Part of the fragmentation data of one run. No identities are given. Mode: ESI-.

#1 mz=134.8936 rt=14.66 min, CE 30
67.991: 0.02 | 79.557: 0.02 | 103.771: 0.02 | 134.894: 1.00

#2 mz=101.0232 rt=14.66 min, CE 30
58.932: 0.22 | 59.012: 0.31 | 67.042: 0.23 | 73.028: 1.00 | 101.023: 0.34

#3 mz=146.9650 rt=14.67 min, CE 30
61.987: 1.00

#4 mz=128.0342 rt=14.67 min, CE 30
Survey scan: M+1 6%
60.014: 0.01 | 82.028: 0.02 | 84.044: 0.01 | 128.034: 1.00

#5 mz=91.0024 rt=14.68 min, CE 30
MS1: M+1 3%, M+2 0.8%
50.293: 0.89 | 63.177: 0.93 | 70.960: 1.00 | 77.255: 0.99

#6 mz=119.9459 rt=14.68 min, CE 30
56.302: 0.02 | 61.987: 1.00 | 102.846: 0.02 | 105.933: 0.02

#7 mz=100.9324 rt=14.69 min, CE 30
59.013: 0.02 | 73.028: 0.03 | 100.932: 1.00

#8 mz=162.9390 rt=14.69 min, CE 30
61.987: 1.00

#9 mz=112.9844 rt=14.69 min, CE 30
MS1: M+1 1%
50.926: 0.97 | 68.995: 1.00 | 92.339: 0.92

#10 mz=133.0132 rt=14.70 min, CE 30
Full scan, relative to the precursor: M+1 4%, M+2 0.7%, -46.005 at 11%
56.955: 0.14 | 71.013: 0.94 | 115.003: 1.00 | 133.013: 0.25

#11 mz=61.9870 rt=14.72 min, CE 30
61.987: 1.00

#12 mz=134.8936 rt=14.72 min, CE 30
118.362: 0.01 | 134.894: 1.00

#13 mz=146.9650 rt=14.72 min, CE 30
61.987: 1.00

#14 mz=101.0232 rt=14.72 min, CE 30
59.013: 0.99 | 73.028: 1.00 | 81.055: 0.47 | 101.023: 0.96

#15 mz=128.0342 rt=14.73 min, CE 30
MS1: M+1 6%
80.040: 0.02 | 81.464: 0.02 | 86.856: 0.02 | 119.609: 0.02 | 128.034: 1.00

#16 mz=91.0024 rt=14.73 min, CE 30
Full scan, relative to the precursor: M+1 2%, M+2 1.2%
66.405: 0.95 | 86.245: 1.00

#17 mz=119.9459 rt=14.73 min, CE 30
61.987: 1.00

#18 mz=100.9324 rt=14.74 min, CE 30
57.033: 0.01 | 59.013: 0.02 | 61.959: 0.01 | 71.013: 0.01 | 73.028: 0.03 | 100.932: 1.00

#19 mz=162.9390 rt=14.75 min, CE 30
61.987: 1.00 | 116.920: 0.02

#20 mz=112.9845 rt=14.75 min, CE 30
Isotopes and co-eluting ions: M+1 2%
68.995: 1.00

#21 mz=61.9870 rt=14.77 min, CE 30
61.987: 1.00

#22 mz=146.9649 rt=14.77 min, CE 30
61.987: 1.00

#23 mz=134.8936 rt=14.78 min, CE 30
67.663: 0.02 | 75.902: 0.02 | 80.390: 0.02 | 83.779: 0.02 | 108.518: 0.02 | 130.700: 0.02 | 134.894: 1.00

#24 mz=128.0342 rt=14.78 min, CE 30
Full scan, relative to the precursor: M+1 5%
51.238: 0.02 | 73.175: 0.02 | 77.438: 0.02 | 90.216: 0.02 | 91.482: 0.02 | 128.034: 1.00

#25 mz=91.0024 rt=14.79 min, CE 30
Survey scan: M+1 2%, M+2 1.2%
50.085: 0.86 | 56.341: 0.98 | 86.710: 1.00

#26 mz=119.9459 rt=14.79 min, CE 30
61.987: 1.00

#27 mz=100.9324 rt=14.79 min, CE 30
59.012: 0.03 | 69.907: 0.01 | 73.028: 0.03 | 100.932: 1.00

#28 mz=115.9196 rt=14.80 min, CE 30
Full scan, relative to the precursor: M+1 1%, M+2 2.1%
83.806: 0.23 | 99.925: 0.24 | 115.919: 1.00

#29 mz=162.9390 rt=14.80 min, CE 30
61.987: 1.00 | 116.920: 0.03

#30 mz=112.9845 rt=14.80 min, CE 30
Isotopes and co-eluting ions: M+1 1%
52.669: 0.45 | 53.677: 0.46 | 58.848: 0.50 | 59.600: 0.51 | 66.724: 0.46 | 68.995: 1.00 | 71.205: 0.53 | 76.691: 0.52 | 96.403: 0.49 | 102.900: 0.55

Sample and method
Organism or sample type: Arabidopsis thaliana
Mass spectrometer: Thermo Q Exactive HF hybrid Orbitrap
Run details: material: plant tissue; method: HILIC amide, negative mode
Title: Arabidopsis Nit1 knockout metabolomics
